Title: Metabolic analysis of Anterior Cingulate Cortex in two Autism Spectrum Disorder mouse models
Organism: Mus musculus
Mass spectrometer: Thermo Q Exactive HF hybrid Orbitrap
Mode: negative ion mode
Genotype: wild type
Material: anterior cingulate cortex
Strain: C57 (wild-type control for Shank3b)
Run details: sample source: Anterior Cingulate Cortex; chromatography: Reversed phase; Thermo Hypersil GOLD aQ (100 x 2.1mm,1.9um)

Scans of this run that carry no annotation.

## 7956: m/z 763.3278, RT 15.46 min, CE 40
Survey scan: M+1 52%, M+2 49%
strong (>30%): 274.881 302.287
medium (5-30%): 80.963 166.878 188.838 347.313 501.091 621.834 745.323

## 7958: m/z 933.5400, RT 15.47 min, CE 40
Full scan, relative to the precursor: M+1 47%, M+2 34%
strong (>30%): 78.959 101.138 283.263 933.530

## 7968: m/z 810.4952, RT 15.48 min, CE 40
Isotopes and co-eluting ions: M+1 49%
strong (>30%): 59.014 64.952 78.959 95.000 168.855 255.234 291.843 302.279 695.512 810.492

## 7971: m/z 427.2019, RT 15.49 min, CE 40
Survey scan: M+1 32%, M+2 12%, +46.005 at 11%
strong (>30%): 168.964 182.979
medium (5-30%): 224.972 302.294 363.149 395.175 411.168 427.203
weak (<5%): 379.142

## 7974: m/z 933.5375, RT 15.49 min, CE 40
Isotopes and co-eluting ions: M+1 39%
strong (>30%): 78.959 241.012 302.288
medium (5-30%): 283.265

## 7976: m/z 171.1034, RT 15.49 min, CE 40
strong (>30%): 171.103
medium (5-30%): 71.989

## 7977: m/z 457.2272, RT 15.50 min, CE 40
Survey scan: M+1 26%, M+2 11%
strong (>30%): 59.014 115.921
medium (5-30%): 56.889 170.815 195.974 443.246

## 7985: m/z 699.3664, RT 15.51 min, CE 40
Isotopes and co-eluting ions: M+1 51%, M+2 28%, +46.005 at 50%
strong (>30%): 699.365
medium (5-30%): 167.820 172.948 214.904 284.940 302.304 395.176 423.115 430.781 455.141 639.391

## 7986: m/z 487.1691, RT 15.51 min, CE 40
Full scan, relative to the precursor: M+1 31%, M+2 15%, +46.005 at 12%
strong (>30%): 487.168
medium (5-30%): 73.074 242.946 284.938 302.284 316.963 366.365 423.115 455.141

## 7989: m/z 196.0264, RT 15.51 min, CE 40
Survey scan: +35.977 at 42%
strong (>30%): 107.034 132.013 133.009 158.040 176.020

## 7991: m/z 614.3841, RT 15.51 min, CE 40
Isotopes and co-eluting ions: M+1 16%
strong (>30%): 120.984 123.082 203.027 259.256 464.319

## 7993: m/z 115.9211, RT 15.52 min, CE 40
strong (>30%): 99.926 115.921

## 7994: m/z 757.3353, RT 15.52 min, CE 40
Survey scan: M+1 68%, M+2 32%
strong (>30%): 115.921 130.945
medium (5-30%): 249.850 302.295 719.799
weak (<5%): 100.934 217.858

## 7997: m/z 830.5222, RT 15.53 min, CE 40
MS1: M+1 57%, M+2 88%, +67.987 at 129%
strong (>30%): 283.267 302.284 830.516
medium (5-30%): 78.960 243.826 523.578

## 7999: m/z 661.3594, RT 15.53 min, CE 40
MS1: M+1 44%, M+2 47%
strong (>30%): 58.948 114.071 123.901 136.183 220.807 271.136 302.270 302.310 303.263 591.957 595.952

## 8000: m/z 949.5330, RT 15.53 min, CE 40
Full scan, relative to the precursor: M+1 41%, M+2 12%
strong (>30%): 78.959 241.013 302.298 717.428
medium (5-30%): 76.982 91.871 111.851 117.851 302.264 304.739 468.369 674.894

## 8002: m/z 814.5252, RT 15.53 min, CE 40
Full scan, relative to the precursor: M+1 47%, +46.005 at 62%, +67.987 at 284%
strong (>30%): 78.959 814.514
medium (5-30%): 319.290 325.108 336.919 404.072

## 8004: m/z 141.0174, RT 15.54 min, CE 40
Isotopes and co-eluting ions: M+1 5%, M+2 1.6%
strong (>30%): 59.014
medium (5-30%): 99.927

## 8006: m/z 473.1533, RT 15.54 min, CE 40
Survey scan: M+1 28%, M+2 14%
strong (>30%): 473.154
medium (5-30%): 172.937 195.006 198.169 219.800 228.930 235.288 269.241 270.924 302.298 410.925 423.116 440.968 441.127 455.139 459.141
weak (<5%): 98.951

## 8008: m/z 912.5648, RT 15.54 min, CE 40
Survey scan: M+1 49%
strong (>30%): 78.959 89.101 127.092 152.996 254.985 255.235 302.302 437.268 539.598 838.529 852.611 912.561

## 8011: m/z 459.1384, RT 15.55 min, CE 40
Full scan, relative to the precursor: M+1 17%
strong (>30%): 214.914 302.281 459.139
medium (5-30%): 119.923

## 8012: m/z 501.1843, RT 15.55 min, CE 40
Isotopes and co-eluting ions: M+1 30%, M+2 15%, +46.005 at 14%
strong (>30%): 302.293 501.183
medium (5-30%): 53.033 69.019 415.206

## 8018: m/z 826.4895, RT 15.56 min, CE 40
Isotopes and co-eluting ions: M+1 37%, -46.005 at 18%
strong (>30%): 78.959 126.045 283.264 302.282 542.531

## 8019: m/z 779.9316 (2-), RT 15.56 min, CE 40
strong (>30%): 255.233 290.894 302.281 705.557 779.932 1222.427
medium (5-30%): 129.817 132.230 147.717 176.853 220.910 406.943 504.091 649.404 767.684 835.278 1059.660

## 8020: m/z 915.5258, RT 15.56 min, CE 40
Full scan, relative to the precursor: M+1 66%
strong (>30%): 78.959 115.921 302.275 915.524

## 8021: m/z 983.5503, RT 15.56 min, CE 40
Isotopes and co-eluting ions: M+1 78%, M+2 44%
strong (>30%): 115.921 130.945
medium (5-30%): 101.909 302.289 586.881 710.890 813.778

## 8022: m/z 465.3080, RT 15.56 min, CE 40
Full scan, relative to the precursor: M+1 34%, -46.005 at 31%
strong (>30%): 59.014 109.158 152.270 194.597 204.304 380.965

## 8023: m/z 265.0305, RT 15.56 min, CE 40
strong (>30%): 133.010
medium (5-30%): 96.960 131.014 133.019 171.175 182.155 221.024 249.093 265.030

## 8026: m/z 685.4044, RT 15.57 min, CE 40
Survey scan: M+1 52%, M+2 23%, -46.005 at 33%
strong (>30%): 363.149 381.160 625.383
medium (5-30%): 210.956 365.129 441.125 459.137
weak (<5%): 625.276

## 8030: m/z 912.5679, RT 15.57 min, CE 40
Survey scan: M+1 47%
strong (>30%): 78.959 255.234 302.280 303.233 838.524
medium (5-30%): 77.876 101.140 209.775 222.111 514.426 724.639

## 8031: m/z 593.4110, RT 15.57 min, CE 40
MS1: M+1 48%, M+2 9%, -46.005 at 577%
strong (>30%): 78.959 152.998 302.275 302.315 329.295 331.805 571.381

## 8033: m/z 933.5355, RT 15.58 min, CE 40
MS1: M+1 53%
strong (>30%): 78.959 302.274 302.313 333.787 933.531
medium (5-30%): 69.034 129.906 152.996 854.445 871.155

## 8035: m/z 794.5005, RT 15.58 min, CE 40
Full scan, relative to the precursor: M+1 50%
strong (>30%): 78.959 232.958 375.404 403.898 748.764 794.494
medium (5-30%): 144.131

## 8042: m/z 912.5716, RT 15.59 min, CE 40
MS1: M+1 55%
strong (>30%): 78.959 303.234 327.233 838.527
medium (5-30%): 152.996 230.932 255.235 283.263 868.076

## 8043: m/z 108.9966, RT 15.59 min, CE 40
strong (>30%): 76.970
medium (5-30%): 60.975 94.981 108.996

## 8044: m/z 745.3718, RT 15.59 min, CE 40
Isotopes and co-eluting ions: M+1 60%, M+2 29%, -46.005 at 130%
strong (>30%): 302.303 501.091 685.352
medium (5-30%): 78.959 115.059 119.861 201.846 231.099 281.248 380.703 566.563 600.374

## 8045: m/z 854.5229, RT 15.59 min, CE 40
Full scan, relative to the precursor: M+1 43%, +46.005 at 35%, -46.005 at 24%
strong (>30%): 78.959 283.266 302.306 303.232
medium (5-30%): 182.176 358.075

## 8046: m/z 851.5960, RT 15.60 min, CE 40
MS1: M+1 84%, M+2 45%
strong (>30%): 363.152 607.372
medium (5-30%): 84.919 206.224 437.163 591.347

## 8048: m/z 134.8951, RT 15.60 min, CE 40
strong (>30%): 134.895
medium (5-30%): 99.926
weak (<5%): 101.129 109.906 120.977

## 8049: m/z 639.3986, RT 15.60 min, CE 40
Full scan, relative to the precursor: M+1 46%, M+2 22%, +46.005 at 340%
strong (>30%): 363.150 395.175 639.398
medium (5-30%): 302.294

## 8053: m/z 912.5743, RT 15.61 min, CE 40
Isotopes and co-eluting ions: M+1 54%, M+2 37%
strong (>30%): 78.959 303.233 327.234 838.535
medium (5-30%): 66.039 79.052 152.996 172.176 439.091 552.311 716.250 912.573

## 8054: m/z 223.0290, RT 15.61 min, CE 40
strong (>30%): 223.030
medium (5-30%): 74.991 89.003 93.002 99.926 149.010 177.903 206.998
weak (<5%): 72.939 75.939 80.965 146.141 192.926

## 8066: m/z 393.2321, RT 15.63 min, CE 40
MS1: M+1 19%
strong (>30%): 149.010 302.295 303.183 393.233
medium (5-30%): 167.019 361.206 379.221

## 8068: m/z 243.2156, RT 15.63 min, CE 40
strong (>30%): 142.925 243.216
medium (5-30%): 140.932 141.929 199.850

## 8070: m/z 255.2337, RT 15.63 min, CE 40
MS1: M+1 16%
strong (>30%): 255.234
weak (<5%): 116.929

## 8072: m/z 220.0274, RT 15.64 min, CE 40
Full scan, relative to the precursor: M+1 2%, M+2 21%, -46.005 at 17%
strong (>30%): 220.027
medium (5-30%): 88.006 89.003
weak (<5%): 149.121 193.842 202.018 204.065

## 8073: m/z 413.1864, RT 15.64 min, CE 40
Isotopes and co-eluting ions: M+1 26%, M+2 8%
strong (>30%): 168.963
medium (5-30%): 154.948 186.974 413.187

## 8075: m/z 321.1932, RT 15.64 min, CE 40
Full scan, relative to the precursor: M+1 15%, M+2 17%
strong (>30%): 76.970 303.183 321.193
medium (5-30%): 94.981 101.131 150.989 152.968 287.154 305.161
weak (<5%): 232.290

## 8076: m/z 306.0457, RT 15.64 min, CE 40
strong (>30%): 105.134 174.025 175.021 264.873 285.180 288.035 302.307 304.163
medium (5-30%): 149.125 282.718

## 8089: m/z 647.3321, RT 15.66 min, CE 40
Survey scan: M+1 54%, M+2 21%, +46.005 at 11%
strong (>30%): 647.333
medium (5-30%): 92.966 302.303 349.363

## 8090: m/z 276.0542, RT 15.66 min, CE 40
strong (>30%): 130.018 131.014 144.034 145.030 276.056
